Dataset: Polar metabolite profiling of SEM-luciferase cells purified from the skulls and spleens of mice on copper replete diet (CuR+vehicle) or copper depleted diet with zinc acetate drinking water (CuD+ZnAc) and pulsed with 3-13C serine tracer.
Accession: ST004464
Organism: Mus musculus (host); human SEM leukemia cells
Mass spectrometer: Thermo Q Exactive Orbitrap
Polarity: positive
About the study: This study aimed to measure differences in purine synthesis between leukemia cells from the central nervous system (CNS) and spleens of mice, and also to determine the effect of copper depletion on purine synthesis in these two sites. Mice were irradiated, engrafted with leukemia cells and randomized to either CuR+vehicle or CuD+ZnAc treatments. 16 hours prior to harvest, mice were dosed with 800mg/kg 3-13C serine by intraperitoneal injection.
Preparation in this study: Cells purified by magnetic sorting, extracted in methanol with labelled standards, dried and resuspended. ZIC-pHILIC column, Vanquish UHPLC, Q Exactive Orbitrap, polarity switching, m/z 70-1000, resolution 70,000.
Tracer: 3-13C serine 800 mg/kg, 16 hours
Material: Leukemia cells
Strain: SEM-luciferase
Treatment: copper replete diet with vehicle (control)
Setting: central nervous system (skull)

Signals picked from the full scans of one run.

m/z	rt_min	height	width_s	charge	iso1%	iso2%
783.540	6.42	2.2e5	67	-	-	-
244.073	6.42	2.1e5	23	-	-	-
393.075	6.42	2.1e5	8	-	-	-
796.509	6.42	2.1e5	8	-	-	-
142.122	6.42	2.0e5	36	-	-	-
156.028	6.42	1.8e5	28	-	-	-
118.121	6.42	1.8e5	8	-	-	-
310.099	6.42	1.7e5	10	-	-	-
144.065	6.44	8.1e5	17	-	-	-
162.101	6.44	7.5e5	10	-	-	-
461.332	6.44	4.3e5	56	-	-	-
171.075	6.44	3.8e5	28	-	-	-
185.164	6.44	2.9e5	33	-	-	-
228.050	6.44	2.7e5	22	-	-	-
165.112	6.44	2.4e5	23	-	-	-
380.317	6.44	2.2e5	28	-	-	-
178.158	6.44	2.1e5	10	-	-	-
230.023	6.44	2.0e5	26	-	-	-
262.084	6.45	6.6e5	20	-	-	-
790.590	6.45	3.3e5	39	-	-	-
236.993	6.45	3.0e5	40	-	-	-
180.068	6.45	2.6e5	8	-	-	-
85.028	6.45	2.1e5	21	-	-	-
153.040	6.45	2.1e5	13	-	-	-
329.034	6.45	1.7e5	18	-	-	-
410.352	6.47	8.0e5	90	-	-	-
114.091	6.47	4.5e5	82	-	-	-
102.091	6.47	4.5e5	25	-	-	-
138.091	6.47	3.4e5	69	-	-	-
681.450	6.47	3.1e5	39	-	-	-
146.108	6.47	2.9e5	21	-	-	-
385.054	6.47	2.5e5	21	-	-	-
343.217	6.47	2.0e5	14	-	-	-
237.191	6.47	1.9e5	64	-	-	-
198.075	6.49	9.2e5	15	-	-	-
146.111	6.49	8.3e5	8	-	-	-
307.054	6.49	8.0e5	21	-	-	-
428.359	6.49	5.7e5	66	-	-	-
147.114	6.49	5.6e5	18	-	-	-
281.130	6.49	4.3e5	18	-	-	-
152.070	6.49	3.8e5	41	-	-	-
207.016	6.49	2.8e5	52	-	-	-
621.406	6.49	2.4e5	64	-	-	-
103.038	6.49	2.3e5	13	-	-	-
76.075	6.49	2.0e5	21	-	-	-
71.939	6.49	1.9e5	66	-	-	-
192.086	6.49	1.8e5	31	-	-	-
71.938	6.49	1.6e5	60	-	-	-
173.091	6.51	1.0e6	20	-	-	-
444.306	6.51	5.4e5	48	-	-	-
162.127	6.51	4.6e5	17	-	-	-
274.179	6.51	4.5e5	18	-	-	-
243.044	6.51	3.0e5	15	-	-	-
815.435	6.51	2.9e5	14	-	-	-
166.097	6.51	2.5e5	20	-	-	-
280.153	6.51	1.8e5	16	-	-	-
121.068	6.51	1.5e5	10	-	-	-
197.137	6.51	1.4e5	7	-	-	-
248.118	6.51	1.4e5	11	-	-	-
162.056	6.53	9.5e5	15	-	-	-
234.093	6.53	5.8e5	37	-	-	-
308.057	6.53	3.0e5	9	-	-	-
156.080	6.53	1.9e5	23	-	-	-
193.001	6.53	1.8e5	7	-	-	-
458.281	6.55	3.9e5	72	-	-	-
161.136	6.55	2.7e5	20	-	-	-
456.891	6.55	2.5e5	26	-	-	-
87.044	6.55	2.2e5	21	-	-	-
836.586	6.55	1.7e5	8	-	-	-
275.066	6.57	3.8e5	21	-	-	-
232.077	6.57	2.5e5	53	-	-	-
154.049	6.57	2.3e5	76	-	-	-
363.075	6.57	2.1e5	25	-	-	-
313.131	6.57	1.5e5	18	-	-	-
665.430	6.59	3.4e5	30	-	-	-
162.090	6.59	3.3e5	20	-	-	-
294.072	6.59	3.0e5	54	-	-	-
146.164	6.59	2.9e5	21	-	-	-
345.065	6.59	2.8e5	29	-	-	-
752.483	6.59	2.8e5	71	-	-	-
752.527	6.59	2.7e5	32	-	-	-
444.283	6.59	2.4e5	39	-	-	-
150.026	6.59	2.2e5	57	-	-	-
179.063	6.59	1.9e5	33	-	-	-
157.133	6.59	1.8e5	21	-	-	-
228.228	6.59	1.7e5	17	-	-	-
424.066	6.59	1.6e5	9	-	-	-
420.296	6.59	1.3e5	21	-	-	-
440.917	6.61	8.9e5	33	-	-	-
134.081	6.61	8.1e5	28	-	-	-
649.431	6.61	7.4e5	62	-	-	-
407.088	6.61	7.0e5	17	-	-	-
162.123	6.61	6.4e5	23	-	-	-
144.101	6.61	6.2e5	28	-	-	-
249.102	6.61	6.1e5	16	-	-	-
708.454	6.61	4.3e5	117	-	-	-
814.431	6.61	3.2e5	41	-	-	-
486.326	6.61	2.9e5	20	-	-	-
220.078	6.61	2.9e5	34	-	-	-
136.021	6.61	2.6e5	49	-	-	-
156.101	6.61	2.2e5	35	-	-	-
128.953	6.61	2.2e5	23	-	-	-
342.087	6.61	1.8e5	14	-	-	-
312.264	6.61	1.4e5	7	-	-	-
472.310	6.61	1.3e5	11	-	-	-
213.121	6.63	9.1e5	46	-	-	-
236.010	6.63	8.7e5	25	-	-	-
182.164	6.63	4.1e5	78	-	-	-
518.223	6.63	3.6e5	49	-	-	-
110.071	6.63	2.4e5	5	-	-	-
506.224	6.63	2.3e5	40	-	-	-
750.526	6.63	2.1e5	31	-	-	-
256.169	6.63	1.7e5	9	-	-	-
112.086	6.65	1.2e6	5	-	-	-
73.076	6.65	1.1e6	5	-	-	-
101.071	6.65	8.8e5	9	-	-	-
97.076	6.65	8.3e5	5	-	-	-
286.239	6.65	7.6e5	60	-	-	-
140.081	6.65	5.3e5	13	-	-	-
118.090	6.65	3.7e5	15	-	-	-
122.071	6.65	3.6e5	29	-	-	-
151.096	6.65	2.9e5	14	-	-	-
244.123	6.65	2.6e5	22	-	-	-
113.070	6.65	2.5e5	48	-	-	-
141.065	6.65	2.1e5	21	-	-	-
254.102	6.65	2.0e5	44	-	-	-
162.091	6.65	1.6e5	8	-	-	-
350.289	6.65	1.6e5	13	-	-	-
137.065	6.67	2.0e5	25	-	-	-
250.982	6.67	1.9e5	13	-	-	-
208.168	6.67	1.6e5	9	-	-	-
184.072	6.67	1.6e5	9	-	-	-
85.076	6.68	9.3e5	5	-	-	-
277.080	6.68	8.0e5	20	-	-	-
247.123	6.68	4.5e5	20	-	-	-
200.164	6.68	3.8e5	82	-	-	-
358.351	6.68	2.0e5	40	-	-	-
447.038	6.68	1.5e5	8	-	-	-
89.115	6.70	8.5e5	40	-	-	-
117.067	6.70	3.7e5	18	-	-	-
197.089	6.70	3.3e5	14	-	-	-
309.029	6.70	1.6e5	12	-	-	-
118.077	6.70	1.5e5	8	-	-	-
365.155	6.72	1.5e6	21	1	20	-
116.066	6.72	6.1e5	23	-	-	-
116.067	6.72	5.5e5	18	-	-	-
158.096	6.72	2.7e5	76	-	-	-
273.246	6.72	1.9e5	49	-	-	-
186.148	6.72	1.9e5	17	-	-	-
188.127	6.72	1.6e5	7	-	-	-
121.064	6.72	1.2e5	6	-	-	-
188.034	6.74	8.1e5	12	-	-	-
272.126	6.74	2.3e5	31	-	-	-
114.110	6.76	2.6e5	43	-	-	-
117.102	6.76	2.4e5	45	-	-	-
708.480	6.76	2.4e5	38	-	-	-
247.082	6.76	2.0e5	26	-	-	-
150.127	6.76	1.9e5	49	-	-	-
242.207	6.76	1.5e5	6	-	-	-
160.180	6.76	1.5e5	16	-	-	-
149.026	6.78	1.2e6	17	-	-	-
214.069	6.78	3.5e5	13	-	-	-
172.066	6.78	2.7e5	18	-	-	-
407.051	6.78	1.7e5	9	-	-	-
136.039	6.78	1.4e5	15	-	-	-
280.127	6.80	1.7e6	85	-	-	-
180.101	6.80	2.0e5	49	-	-	-
185.055	6.80	2.0e5	20	-	-	-
175.147	6.80	1.9e5	45	-	-	-
279.109	6.80	1.8e5	9	-	-	-
74.023	6.80	1.5e5	9	-	-	-
836.586	6.80	1.5e5	18	-	-	-
650.434	6.80	1.4e5	18	-	-	-
187.071	6.80	1.2e5	5	-	-	-
162.075	6.82	1.0e6	23	-	-	-
147.022	6.82	4.2e5	24	-	-	-
431.359	6.82	3.6e5	44	-	-	-
472.211	6.82	3.5e5	43	-	-	-
112.075	6.82	2.9e5	28	-	-	-
246.175	6.82	2.8e5	17	-	-	-
119.085	6.82	2.2e5	21	-	-	-
365.089	6.82	2.1e5	21	-	-	-
150.112	6.82	2.0e5	63	-	-	-
353.308	6.82	1.7e5	14	-	-	-
263.152	6.82	1.4e5	9	-	-	-
149.100	6.82	1.3e5	8	-	-	-
811.104	6.84	8.2e5	18	1	50	16
252.102	6.84	7.3e5	47	-	-	-
229.194	6.84	5.8e5	80	-	-	-
203.065	6.84	4.8e5	25	-	-	-
155.010	6.84	3.2e5	38	-	-	-
116.106	6.84	3.1e5	54	-	-	-
396.177	6.84	2.4e5	46	-	-	-
112.050	6.84	2.3e5	37	-	-	-
442.338	6.84	2.2e5	79	-	-	-
351.031	6.84	2.2e5	11	-	-	-
211.017	6.84	2.1e5	22	-	-	-
242.170	6.84	1.9e5	29	-	-	-
155.106	6.84	1.5e5	12	-	-	-
503.988	6.84	1.5e5	10	-	-	-
